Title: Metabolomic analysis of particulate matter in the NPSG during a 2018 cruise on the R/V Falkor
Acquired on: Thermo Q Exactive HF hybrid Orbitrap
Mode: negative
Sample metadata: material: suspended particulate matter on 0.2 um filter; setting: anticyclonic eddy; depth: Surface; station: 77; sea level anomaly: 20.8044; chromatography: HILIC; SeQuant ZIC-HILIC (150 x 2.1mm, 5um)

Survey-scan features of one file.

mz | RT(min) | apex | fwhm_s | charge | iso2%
117.018 | 5.01 | 9.6e4 | 8 | - | -
277.166 | 5.02 | 1.6e5 | 28 | - | -
200.173 | 5.02 | 1.4e5 | 65 | - | -
100.039 | 5.02 | 1.3e5 | 9 | - | -
188.905 | 5.04 | 1.1e5 | 12 | - | -
61.009 | 5.05 | 1.8e5 | 19 | - | -
80.916 | 5.05 | 1.1e5 | 25 | - | -
205.159 | 5.05 | 1.0e5 | 11 | - | -
185.045 | 5.05 | 8.6e4 | 10 | - | -
61.027 | 5.07 | 2.9e5 | 16 | - | -
61.008 | 5.08 | 2.0e5 | 50 | - | -
311.169 | 5.08 | 1.6e5 | 41 | - | -
166.050 | 5.08 | 1.0e5 | 7 | - | -
60.869 | 5.10 | 5.7e5 | 13 | - | -
114.019 | 5.10 | 1.7e5 | 7 | - | -
331.140 | 5.10 | 1.5e5 | 120 | - | -
260.122 | 5.11 | 1.3e5 | 7 | - | -
449.240 | 5.11 | 1.1e5 | 8 | - | -
334.159 | 5.11 | 1.1e5 | 9 | - | -
96.984 | 5.11 | 1.0e5 | 16 | - | -
349.187 | 5.13 | 1.2e5 | 8 | - | -
60.974 | 5.14 | 1.8e5 | 13 | - | -
283.119 | 5.14 | 1.2e5 | 7 | - | -
61.036 | 5.16 | 2.9e5 | 75 | - | -
261.134 | 5.16 | 1.3e5 | 18 | - | -
205.108 | 5.17 | 1.3e5 | 9 | - | -
65.013 | 5.19 | 3.8e5 | 6 | - | -
61.027 | 5.21 | 2.9e5 | 30 | - | -
245.139 | 5.21 | 1.8e5 | 21 | - | -
405.213 | 5.21 | 1.5e5 | 102 | - | -
345.156 | 5.22 | 2.2e5 | 27 | - | -
150.055 | 5.22 | 1.3e5 | 41 | - | -
287.150 | 5.22 | 1.3e5 | 11 | - | -
185.118 | 5.22 | 1.1e5 | 9 | - | -
433.244 | 5.22 | 8.8e4 | 8 | - | -
331.177 | 5.24 | 1.8e5 | 13 | - | -
403.197 | 5.24 | 1.1e5 | 12 | - | -
315.181 | 5.24 | 9.9e4 | 9 | - | -
156.942 | 5.25 | 1.4e5 | 33 | - | -
231.123 | 5.25 | 1.4e5 | 30 | - | -
299.114 | 5.25 | 1.0e5 | 14 | - | -
213.113 | 5.28 | 1.0e5 | 11 | - | -
125.060 | 5.28 | 9.9e4 | 4 | - | -
133.051 | 5.30 | 2.2e5 | 4 | - | -
93.008 | 5.30 | 1.4e5 | 15 | - | -
203.056 | 5.30 | 1.1e5 | 10 | - | -
60.957 | 5.31 | 3.0e5 | 67 | - | -
299.150 | 5.31 | 1.6e5 | 169 | - | -
127.075 | 5.31 | 1.4e5 | 46 | - | -
315.145 | 5.33 | 2.1e5 | 44 | - | -
61.010 | 5.33 | 1.8e5 | 18 | - | -
255.087 | 5.33 | 1.0e5 | 8 | - | -
199.097 | 5.34 | 1.9e5 | 16 | - | -
278.133 | 5.34 | 1.8e5 | 6 | - | -
261.098 | 5.34 | 1.6e5 | 76 | - | -
471.943 | 5.34 | 1.5e5 | 8 | - | -
139.075 | 5.34 | 8.9e4 | 13 | - | -
111.019 | 5.36 | 1.2e5 | 9 | - | -
72.992 | 5.36 | 1.1e5 | 6 | - | -
325.184 | 5.36 | 1.0e5 | 24 | - | -
60.869 | 5.38 | 5.7e5 | 6 | - | -
65.997 | 5.38 | 2.4e5 | 21 | - | -
247.082 | 5.38 | 1.4e5 | 62 | - | -
158.007 | 5.39 | 1.0e5 | 26 | - | -
260.122 | 5.41 | 1.5e5 | 10 | - | -
162.066 | 5.41 | 1.3e5 | 15 | - | -
182.049 | 5.41 | 1.3e5 | 10 | - | -
99.019 | 5.41 | 1.2e5 | 7 | - | -
97.039 | 5.41 | 8.6e4 | 7 | - | -
95.024 | 5.42 | 1.7e5 | 12 | - | -
124.051 | 5.42 | 1.5e5 | 7 | - | -
125.060 | 5.42 | 1.1e5 | 49 | - | -
72.008 | 5.42 | 1.0e5 | 6 | - | -
153.091 | 5.44 | 1.0e5 | 13 | - | -
60.974 | 5.45 | 2.0e5 | 41 | - | -
172.976 | 5.45 | 1.1e5 | 14 | - | -
105.045 | 5.47 | 2.9e5 | 10 | - | -
61.009 | 5.48 | 1.9e5 | 10 | - | -
389.182 | 5.48 | 1.7e5 | 46 | - | -
189.113 | 5.48 | 1.3e5 | 38 | - | -
359.208 | 5.48 | 1.0e5 | 9 | - | -
105.935 | 5.48 | 9.5e4 | 12 | - | -
61.017 | 5.50 | 5.5e5 | 6 | - | -
150.066 | 5.51 | 2.3e5 | 18 | - | -
186.078 | 5.51 | 2.1e5 | 16 | - | -
107.024 | 5.51 | 1.9e5 | 8 | - | -
60.974 | 5.51 | 1.8e5 | 6 | - | -
185.118 | 5.51 | 1.7e5 | 8 | - | -
329.161 | 5.53 | 1.7e5 | 52 | - | -
299.114 | 5.53 | 1.6e5 | 33 | - | -
447.224 | 5.54 | 1.3e5 | 7 | - | -
96.969 | 5.54 | 1.2e5 | 24 | - | -
393.213 | 5.56 | 1.2e5 | 25 | - | -
134.981 | 5.56 | 9.7e4 | 6 | - | -
215.165 | 5.57 | 1.4e5 | 51 | - | -
259.155 | 5.57 | 1.1e5 | 8 | - | -
157.015 | 5.59 | 2.0e5 | 24 | - | -
235.082 | 5.59 | 1.7e5 | 33 | - | -
191.092 | 5.59 | 1.1e5 | 37 | - | -
255.124 | 5.59 | 1.1e5 | 6 | - | -
199.134 | 5.60 | 1.4e5 | 58 | - | -
194.905 | 5.60 | 1.0e5 | 12 | - | -
243.087 | 5.62 | 1.9e5 | 60 | - | -
117.018 | 5.62 | 1.2e5 | 10 | - | -
172.976 | 5.63 | 9.1e4 | 5 | - | -
290.133 | 5.65 | 1.4e5 | 24 | - | -
389.218 | 5.65 | 1.0e5 | 15 | - | -
123.044 | 5.65 | 8.6e4 | 10 | - | -
131.083 | 5.66 | 1.8e5 | 15 | - | -
266.090 | 5.66 | 1.6e5 | 24 | - | -
231.124 | 5.66 | 1.3e5 | 6 | - | -
95.979 | 5.68 | 4.5e5 | 454 | - | -
133.984 | 5.68 | 1.2e5 | 10 | - | -
116.071 | 5.70 | 1.8e5 | 22 | - | -
285.135 | 5.70 | 1.7e5 | 44 | - | -
261.134 | 5.70 | 1.6e5 | 58 | - | -
177.076 | 5.71 | 4.1e5 | 190 | - | -
363.166 | 5.71 | 1.7e5 | 39 | - | -
260.122 | 5.71 | 1.3e5 | 45 | - | -
139.075 | 5.71 | 1.0e5 | 19 | - | -
132.056 | 5.73 | 6.3e5 | 8 | - | -
65.997 | 5.73 | 3.0e5 | 13 | - | -
123.055 | 5.73 | 2.7e5 | 8 | - | -
134.035 | 5.73 | 2.5e5 | 7 | - | -
275.150 | 5.73 | 2.0e5 | 25 | - | -
60.976 | 5.73 | 1.4e5 | 13 | - | -
100.039 | 5.73 | 1.1e5 | 13 | - | -
114.019 | 5.73 | 1.0e5 | 10 | - | -
334.159 | 5.73 | 1.0e5 | 7 | - | -
96.984 | 5.73 | 9.2e4 | 12 | - | -
91.029 | 5.74 | 5.4e5 | 4 | - | -
65.013 | 5.74 | 5.0e5 | 5 | - | -
92.024 | 5.74 | 4.4e5 | 4 | - | -
82.040 | 5.74 | 4.1e5 | 5 | - | -
82.029 | 5.74 | 4.0e5 | 5 | - | -
136.051 | 5.74 | 3.1e5 | 7 | - | -
335.171 | 5.74 | 3.1e5 | 74 | - | -
150.066 | 5.74 | 2.6e5 | 6 | - | -
163.062 | 5.74 | 2.2e5 | 7 | - | -
110.035 | 5.74 | 2.1e5 | 6 | - | -
99.019 | 5.74 | 2.1e5 | 8 | - | -
133.050 | 5.74 | 2.0e5 | 7 | - | -
111.055 | 5.74 | 1.7e5 | 6 | - | -
95.024 | 5.74 | 1.7e5 | 14 | - | -
147.066 | 5.74 | 1.3e5 | 11 | - | -
153.091 | 5.74 | 1.2e5 | 8 | - | -
122.035 | 5.74 | 1.1e5 | 8 | - | -
274.138 | 5.74 | 9.8e4 | 9 | - | -
213.113 | 5.74 | 9.2e4 | 6 | - | -
227.092 | 5.76 | 1.7e5 | 85 | - | -
156.942 | 5.76 | 1.2e5 | 39 | - | -
235.119 | 5.77 | 3.3e5 | 100 | - | -
178.071 | 5.77 | 1.8e5 | 24 | - | -
185.118 | 5.77 | 1.4e5 | 12 | - | -
259.082 | 5.77 | 9.5e4 | 7 | - | -
143.107 | 5.79 | 3.5e5 | 125 | - | -
336.328 | 5.80 | 1.3e5 | 23 | - | -
111.019 | 5.80 | 1.0e5 | 8 | - | -
114.935 | 5.82 | 5.8e5 | 23 | - | -
61.017 | 5.82 | 3.8e5 | 17 | - | -
137.940 | 5.82 | 1.8e5 | 47 | - | -
111.044 | 5.82 | 1.6e5 | 30 | - | -
151.039 | 5.82 | 1.0e5 | 20 | - | -
231.124 | 5.83 | 1.1e5 | 30 | - | -
562.874 | 5.85 | 1.3e5 | 19 | - | -
115.002 | 5.85 | 1.1e5 | 14 | - | -
293.161 | 5.85 | 1.0e5 | 17 | - | -
227.334 | 5.88 | 2.0e5 | 35 | - | -
255.124 | 5.88 | 9.6e4 | 9 | - | -
96.008 | 5.91 | 1.5e5 | 35 | - | -
267.074 | 5.92 | 1.9e5 | 13 | - | -
301.129 | 5.92 | 1.6e5 | 71 | - | -
225.113 | 5.92 | 1.1e5 | 19 | - | -
60.869 | 5.94 | 5.9e5 | 17 | - | -
61.002 | 5.96 | 6.4e5 | 5 | - | -
139.016 | 5.96 | 1.8e5 | 49 | - | -
167.071 | 5.96 | 1.1e5 | 15 | - | -
151.062 | 5.97 | 2.0e5 | 23 | - | -
61.009 | 5.97 | 1.9e5 | 64 | - | -
239.140 | 5.97 | 1.5e5 | 92 | - | -
127.075 | 5.97 | 1.1e5 | 24 | - | -
129.055 | 5.99 | 6.5e5 | 298 | - | -
150.055 | 5.99 | 1.2e5 | 30 | - | -
133.051 | 6.00 | 2.4e5 | 6 | - | -
107.024 | 6.00 | 2.3e5 | 17 | - | -
93.008 | 6.00 | 1.4e5 | 5 | - | -
213.113 | 6.00 | 1.0e5 | 20 | - | -
121.051 | 6.02 | 3.7e5 | 4 | - | -
148.051 | 6.02 | 3.4e5 | 12 | - | -
80.964 | 6.03 | 6.1e5 | 32 | - | -
65.013 | 6.03 | 4.9e5 | 12 | - | -
123.055 | 6.03 | 4.8e5 | 5 | - | -
65.997 | 6.03 | 4.3e5 | 8 | - | -
92.024 | 6.03 | 4.1e5 | 5 | - | -
110.035 | 6.03 | 2.9e5 | 5 | - | -
147.066 | 6.03 | 2.5e5 | 13 | - | -
162.041 | 6.03 | 1.5e5 | 23 | - | -
277.166 | 6.03 | 1.3e5 | 35 | - | -
158.007 | 6.03 | 1.1e5 | 17 | - | -
154.946 | 6.05 | 2.8e5 | 97 | - | -
